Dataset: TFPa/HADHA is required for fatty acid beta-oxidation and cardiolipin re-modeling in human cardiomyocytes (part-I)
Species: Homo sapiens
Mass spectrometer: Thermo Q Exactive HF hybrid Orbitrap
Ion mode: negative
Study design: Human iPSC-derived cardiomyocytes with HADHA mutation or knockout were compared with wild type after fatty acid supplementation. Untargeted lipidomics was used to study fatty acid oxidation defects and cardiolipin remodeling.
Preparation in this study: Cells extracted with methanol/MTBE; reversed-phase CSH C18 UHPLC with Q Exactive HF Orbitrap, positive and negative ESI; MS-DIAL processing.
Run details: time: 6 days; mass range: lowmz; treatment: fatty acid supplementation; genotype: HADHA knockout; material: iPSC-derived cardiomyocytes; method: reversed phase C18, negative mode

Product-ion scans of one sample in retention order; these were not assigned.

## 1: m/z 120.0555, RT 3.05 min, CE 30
major [over 50%]: [120.056]
minor [up to 15%]: [78.118	93.555	110.747]

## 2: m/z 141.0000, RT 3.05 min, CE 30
major [over 50%]: [139.278]

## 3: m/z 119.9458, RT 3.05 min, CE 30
major [over 50%]: [72.290	76.240	112.844	114.829]

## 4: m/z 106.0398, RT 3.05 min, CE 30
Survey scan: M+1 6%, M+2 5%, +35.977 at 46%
major [over 50%]: [106.040]
minor [up to 15%]: [76.945	79.561	89.840]

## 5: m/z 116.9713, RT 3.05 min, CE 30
major [over 50%]: [99.925]
minor [up to 15%]: [73.028	90.008]

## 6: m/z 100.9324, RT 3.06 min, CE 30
major [over 50%]: [100.932]
minor [up to 15%]: [72.091]

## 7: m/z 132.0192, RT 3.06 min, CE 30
major [over 50%]: [77.013	91.029]

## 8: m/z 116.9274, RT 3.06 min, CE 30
major [over 50%]: [116.927]
moderate [15 to 50%]: [99.925]
minor [up to 15%]: [90.008]

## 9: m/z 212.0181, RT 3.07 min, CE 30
major [over 50%]: [148.112]
moderate [15 to 50%]: [92.049	136.043	141.001	146.096	156.012]

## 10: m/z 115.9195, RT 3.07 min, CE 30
major [over 50%]: [115.919]
moderate [15 to 50%]: [89.013	99.925]
minor [up to 15%]: [91.005]

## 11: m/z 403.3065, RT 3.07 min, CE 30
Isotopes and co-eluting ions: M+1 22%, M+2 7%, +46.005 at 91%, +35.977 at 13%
major [over 50%]: [403.310]
moderate [15 to 50%]: [331.267]
minor [up to 15%]: [97.110	116.972	375.398]

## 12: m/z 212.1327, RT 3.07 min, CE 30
major [over 50%]: [148.112]
moderate [15 to 50%]: [92.049	136.043	141.001	146.097	156.011]

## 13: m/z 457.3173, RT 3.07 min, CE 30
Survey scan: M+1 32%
major [over 50%]: [217.594]
moderate [15 to 50%]: [83.634	102.273	104.064	146.239	152.336	241.411	266.872	275.914]

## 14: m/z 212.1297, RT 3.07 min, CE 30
major [over 50%]: [148.112]
moderate [15 to 50%]: [92.049	136.043	141.000	146.097	156.012]

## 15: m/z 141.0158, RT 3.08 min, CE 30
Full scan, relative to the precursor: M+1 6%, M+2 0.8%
major [over 50%]: [141.019]
moderate [15 to 50%]: [131.505]

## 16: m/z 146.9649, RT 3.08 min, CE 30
major [over 50%]: [80.885	111.858	113.109	116.004	116.121	129.114	129.992	135.108	138.915	141.042]

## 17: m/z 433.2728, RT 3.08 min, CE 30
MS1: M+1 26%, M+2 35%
major [over 50%]: [283.265]
moderate [15 to 50%]: [127.000	351.252]
minor [up to 15%]: [78.977	146.059]

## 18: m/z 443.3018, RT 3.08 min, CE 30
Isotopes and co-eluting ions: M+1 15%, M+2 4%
major [over 50%]: [112.470	220.725]
moderate [15 to 50%]: [78.974	104.951]

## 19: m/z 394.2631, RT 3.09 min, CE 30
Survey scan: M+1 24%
major [over 50%]: [214.903	269.048	307.016	392.392]

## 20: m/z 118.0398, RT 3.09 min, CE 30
major [over 50%]: [91.029	100.925	118.040]

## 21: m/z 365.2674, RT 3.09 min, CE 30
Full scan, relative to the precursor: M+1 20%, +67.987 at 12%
major [over 50%]: [283.264]
moderate [15 to 50%]: [365.267]

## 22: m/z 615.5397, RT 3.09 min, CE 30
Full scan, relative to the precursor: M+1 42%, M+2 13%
major [over 50%]: [283.264]

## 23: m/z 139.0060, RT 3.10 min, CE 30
major [over 50%]: [96.959]
moderate [15 to 50%]: [139.006]
minor [up to 15%]: [97.018	101.872]

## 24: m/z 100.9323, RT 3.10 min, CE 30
major [over 50%]: [100.932]
minor [up to 15%]: [73.964	77.021]

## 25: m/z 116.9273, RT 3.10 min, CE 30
major [over 50%]: [116.927]
moderate [15 to 50%]: [99.925]
minor [up to 15%]: [90.008]

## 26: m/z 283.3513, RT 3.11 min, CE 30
major [over 50%]: [70.814]

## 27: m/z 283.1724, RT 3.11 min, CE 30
major [over 50%]: [283.264]
minor [up to 15%]: [283.168	283.323	283.339]

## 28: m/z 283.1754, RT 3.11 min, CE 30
major [over 50%]: [70.814]

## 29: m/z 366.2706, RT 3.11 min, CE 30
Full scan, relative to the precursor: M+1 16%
major [over 50%]: [284.268]
moderate [15 to 50%]: [366.271]
minor [up to 15%]: [283.264]

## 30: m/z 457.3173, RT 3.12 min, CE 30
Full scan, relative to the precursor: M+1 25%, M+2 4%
major [over 50%]: [217.969	217.991	301.984	321.930]
moderate [15 to 50%]: [111.006	126.940	240.090]

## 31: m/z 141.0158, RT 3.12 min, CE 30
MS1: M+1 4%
major [over 50%]: [141.019]
moderate [15 to 50%]: [71.413	75.247	76.671	78.445]

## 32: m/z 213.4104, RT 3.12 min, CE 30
major [over 50%]: [149.116]
moderate [15 to 50%]: [92.049	93.053	141.001	142.004	147.100	148.112]
minor [up to 15%]: [136.043	137.046	146.096	156.012	157.015]

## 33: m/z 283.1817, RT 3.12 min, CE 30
major [over 50%]: [283.264]
minor [up to 15%]: [283.190	283.205	283.339]

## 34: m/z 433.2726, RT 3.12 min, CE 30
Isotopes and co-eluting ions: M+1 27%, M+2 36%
major [over 50%]: [127.001	213.998	283.266	351.251]
moderate [15 to 50%]: [365.268]
minor [up to 15%]: [180.183	356.141]

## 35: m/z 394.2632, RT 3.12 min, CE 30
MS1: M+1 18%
major [over 50%]: [215.626]
moderate [15 to 50%]: [156.843	167.332	181.654	191.345	217.860	304.722]

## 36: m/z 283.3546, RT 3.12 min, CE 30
major [over 50%]: [283.264]
minor [up to 15%]: [283.168	283.323	283.339]

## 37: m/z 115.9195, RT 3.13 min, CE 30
major [over 50%]: [115.920]
moderate [15 to 50%]: [89.013	99.925]

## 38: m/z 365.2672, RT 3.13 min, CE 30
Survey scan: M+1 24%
major [over 50%]: [283.264]
moderate [15 to 50%]: [365.267]

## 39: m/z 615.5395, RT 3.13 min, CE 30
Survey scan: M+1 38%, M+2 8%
major [over 50%]: [283.264]

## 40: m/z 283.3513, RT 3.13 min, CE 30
major [over 50%]: [283.264]
minor [up to 15%]: [283.170	283.189	283.324	283.338]
